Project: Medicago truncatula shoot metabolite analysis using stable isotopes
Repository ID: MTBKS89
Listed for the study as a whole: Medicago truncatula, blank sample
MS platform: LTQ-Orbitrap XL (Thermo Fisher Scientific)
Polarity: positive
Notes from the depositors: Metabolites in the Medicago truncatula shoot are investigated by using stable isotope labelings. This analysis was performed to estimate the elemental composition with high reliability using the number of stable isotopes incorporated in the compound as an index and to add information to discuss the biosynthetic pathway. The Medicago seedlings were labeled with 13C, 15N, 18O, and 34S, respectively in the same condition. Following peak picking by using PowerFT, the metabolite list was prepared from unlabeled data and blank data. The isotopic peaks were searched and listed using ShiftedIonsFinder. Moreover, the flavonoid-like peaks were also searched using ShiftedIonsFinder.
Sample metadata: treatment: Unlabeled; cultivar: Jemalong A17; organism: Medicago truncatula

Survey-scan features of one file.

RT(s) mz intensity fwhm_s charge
307 131.129 1.3e6 11 -
309 151.035 8.6e5 16 1
312 147.113 2.6e6 6 1
314 133.097 1.1e6 9 1
316 147.113 3.5e6 9 1
320 131.129 3.9e6 10 -
321 122.925 1.6e6 5 -
323 202.030 7.7e5 5 -
323 242.926 7.3e5 16 -
325 106.951 1.7e6 6 -
326 258.900 2.0e6 19 -
326 124.923 1.1e6 6 -
326 410.849 8.4e5 19 1
329 122.925 1.2e7 12 -
334 342.861 1.7e6 18 1
334 494.811 9.8e5 19 1
334 662.734 8.9e5 18 1
335 131.129 2.0e7 13 1
335 426.823 2.0e6 18 1
335 169.085 1.4e6 10 1
335 578.772 9.0e5 18 1
335 746.695 7.9e5 16 1
335 830.657 7.1e5 16 1
336 190.912 3.8e6 19 1
336 510.785 2.0e6 16 1
336 106.951 2.0e6 10 -
336 678.708 1.4e6 12 1
336 594.746 1.4e6 15 1
336 762.669 1.1e6 10 1
338 122.925 1.7e7 7 1
338 274.874 5.6e6 18 1
338 358.835 3.5e6 15 1
338 442.797 2.9e6 12 1
338 526.758 2.7e6 12 1
338 610.720 1.6e6 12 1
338 694.681 1.2e6 10 1
338 846.631 9.0e5 10 1
338 778.643 8.3e5 10 1
339 290.848 9.8e6 12 1
339 206.886 7.9e6 15 1
339 164.074 3.9e6 17 1
339 542.732 2.4e6 10 1
339 458.771 2.3e6 10 1
339 374.809 2.0e6 12 1
339 294.196 1.2e6 24 1
339 626.694 8.0e5 10 -
341 202.030 2.2e6 10 1
341 140.011 2.0e6 10 1
342 212.852 2.5e6 6 -
342 174.896 1.7e6 6 -
342 156.077 1.4e6 4 1
342 194.033 1.1e6 4 -
344 334.992 2.1e6 4 -
344 231.989 1.5e6 5 -
344 215.054 1.3e6 4 -
344 315.950 9.9e5 5 -
345 213.075 1.8e7 6 -
345 176.122 1.1e7 4 1
345 387.187 9.3e6 4 -
345 189.160 4.9e6 6 1
345 251.031 4.3e6 6 -
345 177.098 3.8e6 9 1
345 338.186 3.2e6 6 -
345 176.116 2.3e6 4 -
345 102.055 1.8e6 13 1
345 175.114 1.4e6 4 -
345 215.073 1.3e6 6 -
345 297.036 1.2e6 6 -
345 235.057 1.1e6 6 -
345 175.111 8.9e5 6 -
347 349.231 2.0e7 6 1
347 523.343 8.0e6 9 -
347 175.122 1.9e6 7 -
347 447.208 1.1e6 6 -
347 175.127 8.6e5 6 -
347 175.125 8.2e5 6 -
347 311.052 7.4e5 6 -
347 175.112 7.1e5 7 -
348 176.123 7.2e6 6 1
348 175.117 1.1e6 13 -
350 171.017 1.0e7 12 1
350 307.173 2.4e6 5 -
350 175.115 1.1e6 5 -
350 175.123 8.5e5 9 -
351 133.058 3.2e6 9 -
351 133.055 1.8e6 14 -
351 303.070 1.4e6 6 -
351 155.043 1.1e6 23 -
351 106.050 1.0e6 8 -
353 133.059 4.4e6 17 -
353 661.275 3.8e6 10 1
353 133.064 2.2e6 15 -
353 859.356 1.8e6 8 2
353 1057.771 1.1e6 6 1
353 991.410 1.1e6 8 2
353 793.831 9.7e5 8 2
353 133.067 8.3e5 11 -
354 265.114 4.2e7 11 1
354 134.064 1.4e7 10 1
354 529.222 9.1e6 10 1
354 397.168 6.7e6 10 1
354 793.329 3.8e6 8 1
354 133.059 3.5e6 8 -
354 925.383 3.4e6 8 1
354 595.249 3.0e6 10 2
354 134.058 2.5e6 10 1
354 529.724 2.2e6 10 2
354 727.302 2.0e6 10 2
354 881.365 1.9e6 8 3
354 837.347 1.9e6 8 3
354 925.717 1.9e6 6 -
354 116.034 1.7e6 10 -
354 969.401 1.6e6 6 1
354 793.664 1.6e6 8 -
354 661.777 1.3e6 10 2
354 1057.437 1.3e6 8 2
354 969.735 1.2e6 8 1
354 926.051 1.2e6 6 3
354 749.311 1.2e6 6 3
354 925.885 1.1e6 8 2
354 133.051 1.1e6 8 -
354 793.998 9.6e5 6 3
354 1013.418 9.4e5 8 3
354 970.069 9.2e5 8 -
354 133.054 8.1e5 12 -
354 133.070 7.9e5 10 -
354 133.069 7.0e5 10 -
356 133.061 3.1e8 11 1
357 134.045 2.9e6 6 1
359 578.210 1.4e6 8 2
359 627.199 1.2e6 9 1
359 644.237 1.0e6 8 2
359 759.253 8.9e5 8 1
359 495.145 8.8e5 9 1
361 130.050 2.5e6 6 1
364 147.077 1.7e7 8 1
364 184.074 3.8e6 5 1
364 279.130 1.5e6 9 1
365 120.066 1.8e6 6 1
365 185.033 7.0e5 8 -
367 133.061 4.8e7 8 -
367 399.145 8.5e5 8 1
368 102.055 1.9e6 11 1
375 148.060 1.3e7 6 1
375 265.112 5.0e6 7 1
375 102.055 2.1e6 14 -
375 189.135 1.6e6 6 1
375 130.050 1.4e6 7 -
376 148.060 1.1e7 7 1
376 134.081 2.1e6 6 1
377 104.107 1.1e7 6 1
379 104.107 1.0e7 7 1
380 195.087 2.1e6 8 1
380 176.103 1.7e6 8 1
380 262.103 1.6e6 8 1
384 134.056 8.0e5 6 -
385 117.030 9.8e5 14 1
387 178.065 1.6e6 4 -
390 177.062 5.4e7 10 1
390 353.117 1.7e7 9 1
390 134.056 7.0e6 9 1
390 529.172 3.3e6 7 1
390 705.226 2.5e6 7 1
390 178.065 2.4e6 9 1
390 1057.336 1.0e6 6 1
390 881.281 9.2e5 7 1
390 178.059 7.3e5 10 1
391 134.056 7.3e6 9 1
391 309.116 3.3e6 15 1
391 222.120 7.3e5 10 1
393 215.018 4.5e6 17 1
393 375.099 1.8e6 14 1
394 199.044 1.9e6 18 -
394 202.082 1.6e6 8 1
394 118.086 7.5e5 4 -
396 121.072 2.0e6 11 1
397 304.162 2.0e6 8 1
400 191.103 2.5e6 9 1
402 159.051 1.2e6 4 -
406 159.051 5.9e6 6 1
406 177.062 4.4e6 8 -
406 317.096 1.7e6 6 1
406 116.046 1.2e6 8 -
408 133.061 7.0e6 11 -
408 203.150 1.9e6 8 1
408 173.056 1.0e6 6 -
410 116.071 7.4e6 10 1
411 116.071 7.3e6 6 1
411 133.061 4.6e6 6 -
411 365.106 2.6e6 17 1
411 458.187 1.3e6 8 1
411 286.114 1.0e6 8 1
411 160.097 8.4e5 8 1
413 475.178 3.7e6 13 1
413 381.080 3.3e6 15 1
413 519.179 1.9e6 13 1
413 134.081 1.3e6 5 -
413 544.199 7.8e5 8 1
414 360.150 1.9e7 12 1
414 388.182 5.1e6 10 1
